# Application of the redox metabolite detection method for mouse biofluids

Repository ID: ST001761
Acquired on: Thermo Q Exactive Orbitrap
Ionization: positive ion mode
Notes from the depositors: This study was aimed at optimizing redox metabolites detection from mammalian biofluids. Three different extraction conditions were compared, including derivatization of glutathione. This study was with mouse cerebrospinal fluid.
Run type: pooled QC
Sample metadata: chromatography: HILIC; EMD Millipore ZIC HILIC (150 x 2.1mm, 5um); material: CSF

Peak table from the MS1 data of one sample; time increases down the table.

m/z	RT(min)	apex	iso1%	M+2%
344.227	18.34	1.7e4	-	-
183.138	18.36	2.0e4	-	-
570.456	18.36	1.7e4	-	-
143.081	18.39	2.5e4	-	-
115.112	18.39	2.4e4	-	-
403.305	18.39	2.3e4	-	-
254.175	18.39	2.3e4	-	-
138.066	18.39	2.2e4	-	-
686.199	18.39	2.1e4	-	-
400.882	18.39	2.0e4	-	-
392.287	18.39	1.9e4	-	-
125.038	18.41	3.0e4	-	-
120.044	18.41	2.8e4	-	-
201.160	18.41	2.0e4	-	-
126.128	18.41	1.9e4	-	-
412.850	18.41	1.8e4	-	-
153.102	18.44	2.3e4	-	-
150.091	18.44	2.0e4	-	-
208.181	18.44	2.0e4	-	-
154.123	18.44	1.8e4	-	-
251.046	18.46	2.4e4	-	-
133.101	18.46	1.9e4	-	-
96.044	18.46	1.8e4	-	-
116.071	18.46	1.7e4	-	-
185.092	18.49	2.5e4	-	-
164.103	18.49	2.4e4	-	-
118.123	18.49	2.3e4	-	-
550.217	18.49	2.0e4	-	-
155.081	18.49	2.0e4	-	-
261.121	18.51	3.9e4	-	-
167.081	18.51	2.6e4	-	-
144.102	18.51	2.3e4	-	-
300.201	18.51	2.2e4	-	-
169.170	18.51	2.1e4	-	-
293.174	18.51	2.1e4	-	-
358.888	18.51	1.7e4	-	-
103.131	18.51	1.6e4	-	-
197.154	18.54	2.2e4	-	-
165.091	18.54	1.8e4	-	-
99.055	18.54	1.5e4	-	-
189.148	18.56	2.3e4	-	-
159.100	18.56	1.9e4	-	-
297.948	18.56	1.4e4	-	-
173.117	18.59	2.3e4	-	-
187.133	18.59	2.1e4	-	-
148.060	18.59	2.1e4	-	-
152.082	18.59	1.8e4	-	-
198.962	18.59	1.7e4	-	-
476.198	18.59	1.4e4	-	-
224.164	18.59	1.3e4	-	-
180.003	18.61	2.2e4	-	-
123.092	18.61	2.1e4	-	-
168.113	18.61	1.8e4	-	-
664.461	18.61	1.6e4	-	-
226.097	18.64	2.6e4	-	-
136.076	18.64	2.6e4	-	-
210.112	18.64	2.2e4	-	-
234.134	18.64	1.7e4	-	-
526.431	18.64	1.7e4	-	-
375.925	18.64	1.4e4	-	-
152.107	18.64	1.4e4	-	-
277.179	18.66	1.7e4	-	-
164.136	18.66	1.6e4	-	-
275.164	18.66	1.6e4	-	-
137.071	18.66	1.6e4	-	-
156.113	18.66	1.6e4	-	-
230.139	18.69	2.1e4	-	-
127.050	18.69	2.0e4	-	-
247.226	18.69	2.0e4	-	-
163.112	18.69	1.6e4	-	-
184.073	18.71	2.2e4	-	-
208.133	18.71	2.2e4	-	-
250.086	18.71	2.0e4	-	-
152.071	18.71	1.9e4	-	-
166.064	18.71	1.6e4	-	-
146.081	18.71	1.6e4	-	-
438.840	18.74	3.5e4	-	-
334.873	18.74	2.4e4	-	-
141.066	18.74	2.2e4	-	-
305.268	18.74	1.9e4	-	-
138.066	18.74	1.7e4	-	-
441.053	18.74	1.6e4	-	-
200.128	18.74	1.5e4	-	-
195.983	18.76	2.4e4	-	-
145.019	18.76	2.2e4	-	-
312.228	18.76	1.9e4	-	-
340.915	18.79	2.9e4	-	-
154.050	18.79	2.6e4	-	-
211.096	18.79	2.0e4	-	-
137.096	18.79	1.8e4	-	-
218.895	18.79	1.7e4	-	-
97.076	18.79	1.6e4	-	-
89.071	18.79	1.5e4	-	-
418.893	18.81	2.5e4	-	-
223.096	18.81	2.3e4	-	-
350.326	18.81	2.0e4	-	-
168.158	18.81	1.9e4	-	-
448.290	18.81	1.8e4	-	-
231.159	18.81	1.8e4	-	-
234.148	18.81	1.7e4	-	-
204.087	18.81	1.7e4	-	-
170.154	18.81	1.7e4	-	-
332.162	18.81	1.5e4	-	-
124.059	18.81	1.4e4	-	-
488.394	18.84	2.2e4	-	-
131.118	18.84	2.2e4	-	-
142.134	18.84	2.1e4	-	-
309.227	18.84	2.0e4	-	-
686.199	18.84	2.0e4	-	-
114.055	18.84	1.6e4	-	-
539.162	18.84	1.6e4	-	-
255.232	18.84	1.4e4	-	-
181.939	18.84	1.4e4	-	-
122.071	18.86	2.1e4	-	-
212.164	18.86	2.0e4	-	-
140.959	18.86	1.9e4	-	-
150.091	18.86	1.7e4	-	-
405.299	18.89	2.3e4	-	-
298.922	18.89	2.0e4	-	-
197.117	18.89	1.6e4	-	-
98.984	18.91	3.9e4	-	-
314.146	18.91	2.1e4	-	-
221.074	18.91	1.9e4	-	-
400.882	18.91	1.6e4	-	-
201.160	18.94	2.1e4	-	-
101.107	18.94	2.0e4	-	-
173.154	18.94	1.9e4	-	-
224.185	18.94	1.7e4	-	-
180.003	18.94	1.7e4	-	-
273.167	18.94	1.6e4	-	-
294.122	18.94	1.6e4	-	-
215.973	18.96	2.4e4	-	-
213.215	18.96	2.1e4	-	-
174.112	18.96	1.9e4	-	-
465.376	18.96	1.9e4	-	-
492.404	18.96	1.6e4	-	-
124.097	18.96	1.4e4	-	-
124.041	18.99	2.2e4	-	-
193.122	18.99	2.0e4	-	-
144.043	18.99	1.9e4	-	-
221.138	18.99	1.9e4	-	-
213.148	18.99	1.6e4	-	-
125.038	19.01	2.8e4	-	-
185.092	19.01	2.1e4	-	-
499.205	19.01	2.0e4	-	-
133.101	19.01	1.7e4	-	-
236.113	19.04	3.0e4	-	-
134.118	19.04	2.5e4	-	-
155.990	19.04	2.2e4	-	-
279.180	19.04	2.1e4	-	-
143.081	19.04	1.8e4	-	-
760.218	19.04	1.4e4	-	-
833.240	19.04	1.2e4	-	-
297.925	19.06	1.9e4	-	-
247.226	19.06	1.9e4	-	-
254.175	19.06	1.4e4	-	-
107.085	19.06	1.4e4	-	-
220.919	19.09	2.1e4	-	-
153.066	19.09	1.8e4	-	-
230.139	19.09	1.7e4	-	-
552.291	19.09	1.4e4	-	-
208.181	19.09	1.2e4	-	-
121.101	19.11	2.1e4	-	-
187.097	19.11	1.9e4	-	-
164.107	19.11	1.6e4	-	-
159.100	19.14	2.2e4	-	-
462.857	19.14	1.7e4	-	-
440.837	19.14	1.7e4	-	-
193.159	19.14	1.6e4	-	-
300.897	19.17	3.2e4	-	-
129.066	19.17	2.2e4	-	-
148.060	19.17	2.1e4	-	-
327.077	19.19	2.0e4	-	-
214.939	19.19	1.9e4	-	-
664.461	19.19	1.6e4	-	-
240.096	19.22	2.3e4	-	-
422.838	19.22	2.2e4	-	-
208.133	19.22	2.1e4	-	-
184.920	19.22	2.0e4	-	-
99.055	19.22	1.7e4	-	-
152.082	19.22	1.6e4	-	-
137.096	19.22	1.6e4	-	-
200.128	19.22	1.5e4	-	-
200.201	19.22	1.4e4	-	-
145.122	19.22	1.4e4	-	-
188.942	19.24	2.7e4	-	-
198.962	19.24	2.3e4	-	-
118.123	19.24	1.9e4	-	-
113.071	19.24	1.6e4	-	-
255.231	19.24	1.3e4	-	-
156.102	19.27	2.9e4	-	-
166.046	19.27	2.5e4	-	-
100.039	19.27	2.4e4	-	-
190.050	19.27	2.0e4	-	-
314.146	19.27	1.9e4	-	-
280.911	19.27	1.8e4	-	-
371.315	19.27	1.6e4	-	-
184.073	19.27	1.6e4	-	-
130.123	19.27	1.4e4	-	-
74.094	19.29	3.9e4	-	-
